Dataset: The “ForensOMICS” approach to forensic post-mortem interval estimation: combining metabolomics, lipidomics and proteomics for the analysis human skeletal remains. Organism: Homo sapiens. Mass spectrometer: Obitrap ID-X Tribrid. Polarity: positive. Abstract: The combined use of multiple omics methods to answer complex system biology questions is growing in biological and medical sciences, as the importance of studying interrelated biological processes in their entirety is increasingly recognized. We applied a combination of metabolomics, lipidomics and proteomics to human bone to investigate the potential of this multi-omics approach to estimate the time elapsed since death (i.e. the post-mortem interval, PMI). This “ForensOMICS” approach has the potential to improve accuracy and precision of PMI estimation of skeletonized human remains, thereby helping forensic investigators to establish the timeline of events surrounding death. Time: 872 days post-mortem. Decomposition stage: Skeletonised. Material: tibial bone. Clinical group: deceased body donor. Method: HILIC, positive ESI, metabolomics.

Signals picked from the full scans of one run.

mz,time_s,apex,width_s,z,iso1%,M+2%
378.3003,130,2.5e5,13,-,-,-
480.3314,130,2.4e5,3,-,-,-
352.2190,130,2.2e5,10,-,-,-
468.3310,130,2.2e5,6,-,-,-
374.2325,130,2.0e5,8,-,-,-
410.2530,130,2.0e5,5,-,-,-
303.2159,131,6.0e5,4,-,-,-
325.1996,131,5.6e5,5,-,-,-
375.2740,131,5.5e5,3,-,-,-
202.1433,131,5.3e5,4,-,-,-
378.2638,131,5.1e5,5,-,-,-
359.2230,131,5.0e5,17,-,-,-
374.2903,131,4.6e5,9,-,-,-
254.1746,131,4.4e5,5,-,-,-
360.2377,131,4.2e5,5,-,-,-
364.2114,131,4.2e5,7,-,-,-
272.1849,131,4.2e5,5,-,-,-
382.2223,131,4.1e5,4,-,-,-
365.2688,131,3.8e5,6,-,-,-
268.1903,131,3.8e5,5,-,-,-
366.2271,131,3.7e5,6,-,-,-
349.1995,131,3.6e5,4,-,-,-
296.1849,131,3.4e5,7,-,-,-
336.2157,131,3.2e5,8,-,-,-
133.1009,131,3.1e5,6,-,-,-
338.1953,131,2.9e5,6,-,-,-
119.0852,131,2.8e5,7,-,-,-
135.1165,131,2.7e5,7,-,-,-
273.1690,131,2.4e5,7,-,-,-
284.2214,131,4.4e5,3,-,-,-
265.1793,131,3.7e5,7,-,-,-
253.1426,131,2.7e5,5,-,-,-
283.1897,132,6.1e5,5,-,-,-
224.1276,132,6.0e5,3,-,-,-
395.2412,132,5.9e5,6,-,-,-
390.2850,132,5.6e5,4,-,-,-
384.2742,132,5.2e5,4,-,-,-
259.2051,132,4.5e5,6,-,-,-
159.1164,132,4.3e5,6,-,-,-
446.3260,132,4.2e5,5,-,-,-
240.1589,132,4.1e5,16,-,-,-
299.1998,132,3.9e5,4,-,-,-
253.1794,132,3.5e5,5,-,-,-
305.2106,132,3.3e5,3,-,-,-
672.4649,132,2.9e5,4,-,-,-
304.1901,132,2.9e5,5,-,-,-
156.1016,132,2.8e5,2,-,-,-
446.3470,132,2.2e5,2,-,-,-
362.3050,132,5.5e5,3,-,-,-
424.2671,132,4.7e5,3,-,-,-
642.7794,132,3.1e5,3,-,-,-
460.3410,132,2.6e5,9,-,-,-
527.3294,132,2.2e5,3,-,-,-
432.3092,132,2.2e5,7,-,-,-
249.1843,132,2.1e5,5,-,-,-
257.1894,132,2.0e5,10,-,-,-
214.1433,132,1.9e5,7,-,-,-
594.4454,132,1.7e5,9,-,-,-
314.1956,132,1.6e5,6,-,-,-
298.3462,133,6.3e5,4,-,-,-
606.4709,133,4.7e5,5,-,-,-
408.3107,133,4.6e5,6,-,-,-
396.2357,133,4.2e5,6,-,-,-
273.1843,133,2.6e5,7,-,-,-
323.1834,133,2.3e5,4,-,-,-
395.2903,133,2.2e5,3,-,-,-
600.4980,133,2.1e5,3,-,-,-
365.1945,133,2.0e5,3,-,-,-
217.1947,133,1.8e5,6,-,-,-
412.2330,134,1.3e5,5,-,-,-
364.2231,134,9.3e4,3,-,-,-
269.2106,135,2.3e5,8,-,-,-
364.2478,135,4.1e5,10,-,-,-
210.1485,135,3.1e5,8,-,-,-
284.3307,135,2.9e5,2,-,-,-
342.3727,135,2.7e5,4,-,-,-
428.3733,135,1.9e5,6,-,-,-
302.1957,135,1.7e5,5,-,-,-
396.3105,135,1.6e5,5,-,-,-
593.3688,135,1.6e5,2,-,-,-
571.3553,135,1.5e5,3,-,-,-
242.2838,135,1.4e5,6,-,-,-
305.2317,135,1.3e5,5,-,-,-
624.4549,135,1.2e5,3,-,-,-
378.2380,135,1.0e5,8,-,-,-
724.4975,136,6.3e5,6,3,123,-
685.8023,136,5.8e5,7,3,123,-
700.8121,136,5.2e5,5,-,-,-
579.4252,136,3.4e5,5,-,-,-
667.9795,136,3.1e5,6,-,-,-
645.9665,136,2.7e5,7,-,-,-
660.4826,136,2.4e5,33,-,-,-
355.2224,136,2.3e5,7,-,-,-
251.1637,136,2.1e5,7,-,-,-
369.2747,136,2.0e5,3,-,-,-
284.1851,136,1.8e5,8,-,-,-
614.4778,136,1.7e5,3,-,-,-
405.2494,136,1.4e5,7,-,-,-
728.5860,136,1.2e5,8,-,-,-
739.1723,136,3.6e5,6,1,62,-
